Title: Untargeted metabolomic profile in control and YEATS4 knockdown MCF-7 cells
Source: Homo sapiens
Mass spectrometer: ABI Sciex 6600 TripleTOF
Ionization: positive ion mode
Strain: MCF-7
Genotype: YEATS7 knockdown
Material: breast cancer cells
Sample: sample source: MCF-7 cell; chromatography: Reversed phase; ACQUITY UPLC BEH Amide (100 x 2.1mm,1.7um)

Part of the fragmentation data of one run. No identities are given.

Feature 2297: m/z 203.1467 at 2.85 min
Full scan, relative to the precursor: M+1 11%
158.061 17
157.089 17
141.822 15
137.005 15
134.979 15
132.045 100
130.076 34
129.826 17
122.146 17
119.837 17
111.054 17
104.048 17
91.057 17
86.105 17
85.042 17
77.045 17
65.066 17
43.967 17

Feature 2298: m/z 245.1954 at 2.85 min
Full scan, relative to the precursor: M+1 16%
142.038 7
132.106 2
130.061 2
114.038 5
113.037 38
96.011 7
86.099 100
84.047 2
80.051 2
73.025 2
70.031 7
69.070 5
68.052 2
57.033 2
53.048 2
44.052 5
43.054 2
41.041 5

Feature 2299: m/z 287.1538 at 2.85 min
245.143 8
235.048 8
197.766 8
187.990 7
187.049 7
175.134 8
169.809 8
146.067 8
132.080 8
113.040 8
104.058 17
86.099 100
82.075 8
69.038 8
61.009 8
54.945 8
44.051 8
42.034 8

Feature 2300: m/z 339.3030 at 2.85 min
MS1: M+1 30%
339.301 67
179.042 33
135.897 33
135.126 33
129.084 33
127.102 33
121.105 33
107.087 67
97.066 33
93.073 67
86.103 67
83.090 33
82.929 33
81.071 100
71.029 33
69.070 67
57.075 33
55.055 33

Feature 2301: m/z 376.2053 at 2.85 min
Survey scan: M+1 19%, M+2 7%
203.142 9
174.064 2
146.066 11
104.056 12
98.061 5
86.099 100
69.072 5
61.012 4

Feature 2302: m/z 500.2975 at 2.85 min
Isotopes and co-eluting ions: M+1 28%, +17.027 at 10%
359.272 100
188.086 11
184.081 16
173.098 11
131.089 11
119.090 11
117.079 11
107.093 11
106.114 11
105.072 11
104.055 16
95.088 11
93.070 11
91.060 11
86.095 50
81.072 11
79.057 11
67.056 11

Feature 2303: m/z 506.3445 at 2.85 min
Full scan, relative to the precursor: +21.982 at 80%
365.322 100
359.282 24
334.324 12
291.267 12
249.244 12
234.916 12
223.269 12
194.109 24
189.028 12
184.081 12
159.072 12
129.074 24
124.078 12
104.108 24
86.100 12
62.065 12
44.051 48
40.023 12

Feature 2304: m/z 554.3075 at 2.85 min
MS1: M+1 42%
554.300 26
496.392 13
457.224 20
442.692 13
365.322 13
287.187 7
276.054 7
269.995 13
244.030 13
242.017 7
184.080 13
177.051 13
137.051 7
114.063 7
104.110 100
102.911 7
86.100 7
71.042 7

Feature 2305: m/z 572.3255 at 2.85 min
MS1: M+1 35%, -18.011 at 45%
572.328 100
554.306 14
513.027 7
362.090 14
311.269 18
262.064 87
189.161 4
184.971 4
184.083 7
182.098 7
147.059 4
136.067 18
104.110 48
93.049 4
86.098 7
69.069 4
66.017 4
46.055 4

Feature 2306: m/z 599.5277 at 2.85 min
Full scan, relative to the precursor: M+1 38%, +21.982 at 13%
599.520 100
597.701 16
572.331 39
367.297 16
362.111 16
345.083 16
313.288 64
285.008 16
262.067 31
119.084 16
105.071 24
95.086 24
85.108 16
81.072 16
71.088 16
67.056 8
57.070 8
55.036 8

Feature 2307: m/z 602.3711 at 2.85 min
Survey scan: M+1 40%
602.366 100
599.534 14
599.317 11
363.102 7
313.291 7
264.063 7
263.066 4
262.060 22
244.048 4
215.128 4
184.074 4
182.085 4
177.122 4
161.140 4
145.103 4
104.108 11
95.084 4
86.100 4

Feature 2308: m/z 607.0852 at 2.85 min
602.552 50
602.373 100
549.845 25
540.376 25
535.977 25
503.159 25
502.980 25
495.272 25
470.661 25
352.163 25
346.421 25
332.094 25
307.879 25
262.069 25
204.971 25
184.080 75
100.863 25
68.899 50

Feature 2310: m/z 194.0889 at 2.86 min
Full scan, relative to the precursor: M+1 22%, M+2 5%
91.057 100
76.041 8
65.041 4

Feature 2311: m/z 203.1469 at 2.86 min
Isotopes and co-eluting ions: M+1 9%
157.078 32
143.065 11
142.063 11
132.045 53
130.068 53
125.019 21
111.054 11
105.034 11
104.049 11
100.023 11
91.056 100
90.047 11
86.099 42
81.916 11
81.011 11
76.040 11
69.077 11
58.997 11

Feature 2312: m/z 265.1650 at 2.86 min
251.987 19
223.986 69
196.976 19
149.060 9
148.073 9
136.064 96
122.072 19
120.080 19
116.018 9
114.039 9
99.060 9
76.023 9
72.083 100
68.029 9
62.087 9
61.011 9
56.946 9
56.049 28

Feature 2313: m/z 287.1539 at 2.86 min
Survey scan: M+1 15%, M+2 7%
279.133 20
249.079 20
219.220 20
195.055 17
194.855 17
192.998 17
191.039 20
189.908 17
188.970 40
187.813 17
156.083 20
146.067 40
104.056 40
102.026 20
86.098 100
69.073 80
61.012 40
58.908 20

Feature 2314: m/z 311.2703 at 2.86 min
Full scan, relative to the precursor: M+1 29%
284.121 100
189.057 50
181.072 50
163.020 50
149.081 50
140.060 50
137.056 50
136.062 100
111.087 50
102.099 50
97.107 100
95.092 50
93.899 50
87.107 50
86.104 50
84.091 50
57.069 100
43.048 50

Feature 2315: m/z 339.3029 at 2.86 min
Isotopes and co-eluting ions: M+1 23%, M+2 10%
149.105 50
145.053 50
128.935 50
117.138 50
110.844 50
97.103 100
95.091 100
86.113 50
83.086 100
81.071 50
79.054 50
75.875 50
71.898 50
71.068 50
69.072 100
67.054 50
57.033 50
43.056 50

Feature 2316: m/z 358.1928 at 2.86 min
341.106 100
291.781 50
266.084 50
243.105 43
242.774 43
242.017 43
241.228 43
238.119 50
236.120 50
208.962 50
201.000 50
139.839 50
137.123 50
124.031 50
115.053 50
86.095 100
82.902 50
77.027 50

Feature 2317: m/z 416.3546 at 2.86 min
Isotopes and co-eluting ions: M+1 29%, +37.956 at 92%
416.359 100
339.270 16
255.203 16
149.139 16
147.080 16
145.053 24
137.062 8
136.064 24
132.047 8
130.056 8
129.053 16
119.044 8
103.044 8
101.056 8
97.102 8
85.032 93
71.088 16
60.085 8

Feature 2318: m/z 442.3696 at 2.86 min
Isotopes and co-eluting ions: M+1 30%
442.373 100
416.362 26
270.291 13
261.894 13
244.208 13
216.747 13
206.161 13
205.780 13
145.050 26
144.105 13
143.087 13
141.100 13
134.146 13
85.030 39
83.096 13
80.933 13
69.073 13
60.082 26

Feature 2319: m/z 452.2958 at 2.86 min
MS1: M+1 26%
311.272 100
280.273 2
237.235 3
149.136 2
121.108 3
97.103 3
95.088 2
83.087 2
81.074 4

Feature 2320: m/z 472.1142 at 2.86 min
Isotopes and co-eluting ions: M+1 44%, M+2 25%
369.095 12
311.274 100
245.081 12
243.054 12
212.055 12
199.062 6
183.019 6
170.036 23
155.035 23
151.050 12
142.040 12
140.020 18
136.855 6
123.060 12
112.031 6
97.065 12
95.055 6
81.055 6

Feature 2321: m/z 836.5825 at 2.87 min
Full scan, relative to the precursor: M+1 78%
651.547 100
378.663 8
373.015 8
365.116 8
349.827 8
344.253 8
335.741 8
324.261 8
321.138 8
278.021 8
271.894 8
262.053 8
229.266 8
228.044 8
203.968 8
177.188 8
155.030 8
72.013 8

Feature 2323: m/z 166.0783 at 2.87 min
166.079 25
149.050 100
124.058 37
122.011 3
121.060 3
120.083 6
118.104 3
107.023 16
106.047 3
102.974 3
97.044 3
96.038 3
86.100 3
79.032 6
69.047 6
67.030 6
54.028 3
42.034 6

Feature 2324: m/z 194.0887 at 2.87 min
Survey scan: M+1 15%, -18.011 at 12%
91.056 100
76.040 6
65.039 3

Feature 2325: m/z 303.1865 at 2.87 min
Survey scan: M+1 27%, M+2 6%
258.170 35
240.153 43
212.161 17
182.160 26
163.124 17
98.054 9
97.024 9
95.088 9
93.070 9
91.056 100
79.056 9
76.041 17
72.076 9
67.053 9
65.041 9
63.978 9
56.040 9
54.035 9

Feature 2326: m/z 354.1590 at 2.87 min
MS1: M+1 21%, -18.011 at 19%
293.136 50
292.157 50
281.153 50
280.134 75
275.130 50
267.123 50
225.095 75
163.083 50
158.070 25
152.079 75
150.060 100
137.954 25
134.063 50
130.072 75
129.829 25
108.124 25
71.005 25
59.048 25

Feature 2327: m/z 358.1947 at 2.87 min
342.181 50
341.108 50
297.236 50
279.137 50
259.722 50
255.247 50
237.874 50
226.963 43
224.924 43
202.143 50
173.153 50
167.037 50
150.062 50
134.042 50
125.104 50
108.046 100
86.100 50
70.034 50

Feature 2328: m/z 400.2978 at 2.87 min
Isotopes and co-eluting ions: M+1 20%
268.229 11
211.208 17
190.086 11
173.059 17
133.064 100
130.043 6
127.053 6
116.038 11
115.097 6
92.866 6
88.045 6
87.060 17
74.017 6
71.089 11
70.031 6
60.989 6
57.069 11
43.056 6

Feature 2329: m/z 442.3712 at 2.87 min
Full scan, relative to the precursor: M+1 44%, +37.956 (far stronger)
442.372 100
214.158 8
211.202 8
194.050 8
177.049 8
165.815 8
161.018 8
151.155 8
145.053 17
133.061 17
103.047 8
97.107 8
96.925 17
87.060 8
85.029 57
60.083 8
57.073 8
55.946 8

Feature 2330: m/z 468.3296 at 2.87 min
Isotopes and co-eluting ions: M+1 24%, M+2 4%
468.328 5
450.312 2
184.079 100
104.111 10
86.098 3

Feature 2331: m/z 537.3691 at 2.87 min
468.322 12
450.312 5
416.060 4
282.061 4
281.061 5
184.081 100
136.067 3
125.008 3
104.111 8

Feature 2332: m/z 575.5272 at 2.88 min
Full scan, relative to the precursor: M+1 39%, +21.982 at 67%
575.532 100
537.354 15
314.299 15
265.268 15
263.064 22
262.053 30
237.227 15
184.079 55
135.123 7
125.112 7
121.109 15
111.120 15
109.101 7
104.109 22
95.090 7
83.092 7
67.039 7
57.069 7

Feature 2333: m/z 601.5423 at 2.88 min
601.541 100
583.310 18
575.536 27
575.337 35
265.264 18
263.059 35
262.057 44
183.089 18
176.141 9
174.836 9
151.147 9
105.114 9
104.108 27
95.088 18
83.089 9
81.073 9
69.888 9
64.974 9

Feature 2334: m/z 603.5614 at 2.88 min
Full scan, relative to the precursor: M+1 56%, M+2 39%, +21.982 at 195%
601.545 100
601.358 100
265.273 67
262.051 67
121.101 33
120.137 33
109.104 33
107.084 33
97.109 33
95.088 67
93.068 67
85.065 33
83.086 33
81.071 67
67.056 33
57.072 33
55.056 33
52.047 33

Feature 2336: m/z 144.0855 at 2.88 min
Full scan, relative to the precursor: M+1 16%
144.087 71
142.070 24
135.857 12
128.064 24
127.059 48
117.074 36
116.070 12
115.054 60
103.058 12
101.042 24
98.067 24
91.056 100
89.039 12
77.042 12
70.067 24
56.051 12
53.039 12
40.973 10

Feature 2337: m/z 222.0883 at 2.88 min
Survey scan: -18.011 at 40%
174.084 23
133.035 21
130.056 7
128.073 18
117.077 5
110.063 37
104.056 32
102.059 23
98.979 12
98.061 5
87.031 10
84.048 17
74.025 21
72.045 5
61.013 70
57.038 5
56.050 100
45.034 5

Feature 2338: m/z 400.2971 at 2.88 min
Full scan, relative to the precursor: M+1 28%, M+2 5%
268.243 12
240.245 17
211.216 29
173.064 17
133.067 100
127.054 23
109.102 12
104.056 17
97.103 6
88.041 17
87.059 23
85.103 12
74.024 17
71.086 17
67.053 6
61.013 6
56.050 6
55.074 6

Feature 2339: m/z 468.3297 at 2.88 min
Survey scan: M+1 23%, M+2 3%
468.328 11
450.318 4
184.079 100
104.109 26
86.100 3

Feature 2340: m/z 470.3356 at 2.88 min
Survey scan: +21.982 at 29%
470.329 12
468.328 13
452.318 4
450.312 8
327.289 2
286.257 2
285.254 2
258.114 2
186.089 11
185.082 16
184.081 100
125.003 2
106.117 2
105.116 5
104.112 25
86.100 4

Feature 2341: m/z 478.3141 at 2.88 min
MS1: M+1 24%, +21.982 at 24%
419.271 5
337.288 100
306.283 5
278.832 5
263.244 5
184.077 5
151.157 5
149.142 5
119.090 5
113.841 3
109.104 5
95.086 5
86.100 8
83.086 8
71.052 3
69.073 5
62.062 3
44.050 5

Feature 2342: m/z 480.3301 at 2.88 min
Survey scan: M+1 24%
339.304 100
308.306 5
265.264 2
216.072 2
155.016 4
62.062 9
44.051 35

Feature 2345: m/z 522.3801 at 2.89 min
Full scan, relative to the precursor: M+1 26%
522.380 71
504.367 10
184.081 100
104.109 62
86.098 4

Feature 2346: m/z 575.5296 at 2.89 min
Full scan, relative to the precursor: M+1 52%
575.526 13
522.380 100
504.370 15
339.306 2
262.064 2
184.081 53
104.109 23

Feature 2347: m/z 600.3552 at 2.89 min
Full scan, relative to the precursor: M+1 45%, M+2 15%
582.370 11
575.539 47
575.350 16
486.956 11
362.092 100
361.114 11
344.089 22
314.294 11
303.021 11
288.057 11
285.014 16
266.116 11
262.057 84
208.089 11
182.090 11
104.109 16
89.059 5
86.099 16

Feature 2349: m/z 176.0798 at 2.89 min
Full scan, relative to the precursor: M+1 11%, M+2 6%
171.070 50
160.034 50
158.102 50
133.051 50
130.066 100
126.985 43
126.132 43
125.872 43
122.875 43
119.076 50
104.056 50
94.958 50
91.049 50
84.088 50
76.926 100
61.017 100
58.999 50
56.984 50

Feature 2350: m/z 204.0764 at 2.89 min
138.060 50
133.993 43
133.881 43
133.054 100
131.073 50
123.080 50
121.032 50
110.997 50
107.051 50
104.056 50
99.136 50
95.088 100
86.099 100
82.069 50
69.035 50
61.020 50
57.064 50
56.052 100

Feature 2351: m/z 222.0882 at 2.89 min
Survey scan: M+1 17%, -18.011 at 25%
174.079 21
156.071 5
133.035 25
130.055 6
128.073 41
110.063 40
104.053 68
102.058 15
98.980 7
87.029 7
84.047 26
74.025 15
72.045 6
61.011 100
56.050 86
55.017 4
45.035 5
44.014 5

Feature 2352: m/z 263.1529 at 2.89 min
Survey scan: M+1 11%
232.081 16
150.058 16
133.035 24
132.016 16
128.072 16
110.064 16
104.058 50
98.982 16
97.069 16
86.989 8
86.098 100
84.051 16
74.059 8
70.042 8
69.075 16
61.012 31
56.050 68
49.064 8

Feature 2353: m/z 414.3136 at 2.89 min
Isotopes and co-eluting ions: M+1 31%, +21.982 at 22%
344.676 25
276.210 25
260.259 25
240.251 25
204.036 25
186.089 25
166.097 25
151.091 25
147.086 25
145.052 25
136.074 25
130.053 75
104.095 25
95.064 25
88.024 25
86.103 25
85.030 100
66.048 25

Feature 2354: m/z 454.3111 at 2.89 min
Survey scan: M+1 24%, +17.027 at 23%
313.288 100
282.295 8
257.254 8
239.261 8
184.083 8
123.122 4
122.109 4
121.980 4
109.105 8
106.076 4
97.105 4
95.089 8
85.105 4
81.082 4
71.088 8
69.059 4
57.032 4
44.055 8

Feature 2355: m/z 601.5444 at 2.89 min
364.098 50
363.099 100
362.095 75
345.101 50
313.288 100
240.027 25
223.183 25
175.126 25
151.036 25
123.125 25
121.103 25
115.125 25
109.101 25
97.102 25
95.085 25
86.066 25
81.073 50
56.921 25

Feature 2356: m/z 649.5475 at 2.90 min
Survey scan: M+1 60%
649.550 100
601.541 15
601.331 33
339.324 10
265.266 10
168.895 5
161.138 5
149.103 5
147.086 5
144.827 5
136.852 5
133.108 5
131.092 5
123.911 5
121.081 5
95.089 5
85.080 5
79.055 5

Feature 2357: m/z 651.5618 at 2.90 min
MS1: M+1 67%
651.554 100
649.536 14
267.291 7
265.261 7
184.077 7
133.090 3
132.075 3
131.089 3
123.122 3
121.108 3
110.108 3
109.102 7
99.084 7
95.089 3
91.056 3
87.105 3
81.068 3
69.074 3

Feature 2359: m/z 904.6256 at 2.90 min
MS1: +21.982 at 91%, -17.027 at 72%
860.729 10
846.887 10
768.136 10
760.598 40
760.497 10
637.511 10
629.555 10
627.568 100
625.542 20
623.508 10
575.515 40
574.983 10
341.308 10
341.027 10
321.223 10
280.988 20
184.077 10
178.214 10

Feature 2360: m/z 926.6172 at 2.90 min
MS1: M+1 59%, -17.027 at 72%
908.464 9
904.465 9
875.895 9
863.490 9
839.162 9
796.393 9
729.383 9
711.852 9
685.181 9
666.541 18
660.867 18
649.547 100
644.585 9
632.072 9
627.551 45
500.445 9
441.684 9
55.963 9

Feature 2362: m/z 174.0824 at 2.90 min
157.117 50
156.074 50
146.057 50
130.051 50
128.073 50
118.066 50
117.057 50
110.063 100
87.098 50
85.989 50
84.044 50
80.050 50
74.935 50
69.075 50
68.046 50
57.037 50
55.019 50
43.060 43

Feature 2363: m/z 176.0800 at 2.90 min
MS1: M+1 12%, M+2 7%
158.084 50
153.992 50
133.040 50
132.048 100
131.071 100
130.039 50
116.073 50
99.088 50
90.902 50
86.929 50
86.061 50
78.994 50
74.938 50
74.005 50
64.002 50
61.009 50
58.997 50
41.052 50

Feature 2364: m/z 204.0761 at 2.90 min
151.162 50
138.058 43
137.858 43
137.110 43
135.941 43
135.133 43
133.972 43
133.071 50
132.048 100
123.078 50
120.954 50
102.981 50
96.043 50
95.089 50
84.044 50
61.011 100
60.045 50
44.050 50

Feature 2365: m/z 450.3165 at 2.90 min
391.244 33
348.181 33
309.266 33
298.194 33
296.996 33
296.062 33
259.851 33
257.992 33
256.837 33
211.084 33
203.889 33
191.097 33
187.951 33
181.041 33
176.784 33
136.067 33
86.100 100
51.063 33

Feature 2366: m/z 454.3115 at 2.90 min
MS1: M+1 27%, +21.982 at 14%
450.314 4
393.268 3
313.286 100
311.279 3
282.297 3
257.270 4
239.250 3
184.077 4
109.105 3
95.086 3
85.107 4
71.089 3
69.071 4
44.052 6

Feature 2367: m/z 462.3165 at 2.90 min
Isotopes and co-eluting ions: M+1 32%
429.115 21
422.296 7
359.031 7
341.027 37
339.381 7
313.286 100
311.291 7
306.773 6
282.290 21
280.188 7
229.971 7
207.028 7
184.079 14
161.972 7
149.053 7
147.085 7
73.047 14
44.050 21

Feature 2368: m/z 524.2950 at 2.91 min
506.389 28
481.257 21
463.245 48
259.251 7
258.102 7
253.777 7
188.887 7
186.087 7
185.086 28
184.079 100
167.990 14
166.090 7
142.024 7
106.116 7
105.114 14
104.112 62
86.098 14
84.971 7

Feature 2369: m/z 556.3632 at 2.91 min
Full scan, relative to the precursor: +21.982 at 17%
524.396 61
520.294 31
518.318 31
475.239 31
463.230 46
459.261 31
457.239 46
415.344 61
384.334 31
184.077 46
133.092 31
104.109 100
98.927 15
94.940 15
86.095 15
71.909 15
62.058 31
44.049 61

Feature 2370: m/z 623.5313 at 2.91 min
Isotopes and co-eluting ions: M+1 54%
623.522 100
556.323 5
339.301 5
239.248 5
149.139 5
133.103 5
131.089 3
123.114 3
121.104 5
119.088 3
117.068 3
109.108 3
107.089 3
105.078 3
95.090 5
93.072 3
67.054 5
57.072 3

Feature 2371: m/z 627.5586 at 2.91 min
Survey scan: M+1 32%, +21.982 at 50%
623.533 100
341.318 70
339.298 42
267.279 28
159.149 14
145.109 28
139.153 14
133.108 14
123.117 14
119.087 28
109.108 14
105.071 14
97.100 28
95.090 28
83.050 14
81.079 14
72.084 14
57.922 14

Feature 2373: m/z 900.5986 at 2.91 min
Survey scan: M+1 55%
760.610 61
623.522 100
621.573 7
603.563 7
601.541 14
600.576 7
600.435 7
579.778 7
575.522 41
526.573 7
515.790 7
412.062 7
375.775 7
332.189 7
324.121 7
312.358 7
277.339 7
184.079 14

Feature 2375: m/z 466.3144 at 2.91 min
325.281 20
294.292 6
251.249 6
205.192 3
195.853 6
184.079 100
155.017 6
140.150 3
124.997 3
112.041 3
104.111 9
98.989 3
86.100 9
80.068 3
73.065 3
62.062 6
60.084 6
44.052 6

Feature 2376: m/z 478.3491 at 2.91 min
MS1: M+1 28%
478.345 100
419.269 16
337.285 50
325.291 8
263.255 5
189.190 5
184.079 10
181.032 5
163.020 5
155.016 5
123.058 3
104.112 3
86.098 15
80.952 3
71.077 3
69.068 3
62.061 8
44.051 18

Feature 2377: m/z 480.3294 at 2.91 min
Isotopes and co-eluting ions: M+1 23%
339.304 100
308.303 6
265.264 2
216.072 3
155.017 3
62.061 9
44.051 50

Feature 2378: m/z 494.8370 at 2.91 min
477.331 6
476.334 6
339.304 23
311.269 3
258.118 5
185.084 10
184.079 100
125.002 4
105.114 7
104.111 77
86.099 7
60.083 2

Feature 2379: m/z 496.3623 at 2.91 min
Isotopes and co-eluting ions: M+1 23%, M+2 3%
496.360 51
478.345 9
184.079 100
104.111 72
86.098 3

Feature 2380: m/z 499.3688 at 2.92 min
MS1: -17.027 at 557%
499.368 5
496.357 100
478.345 23
313.283 3
186.083 3
185.080 2
184.079 99
105.113 3
104.111 48
86.098 3
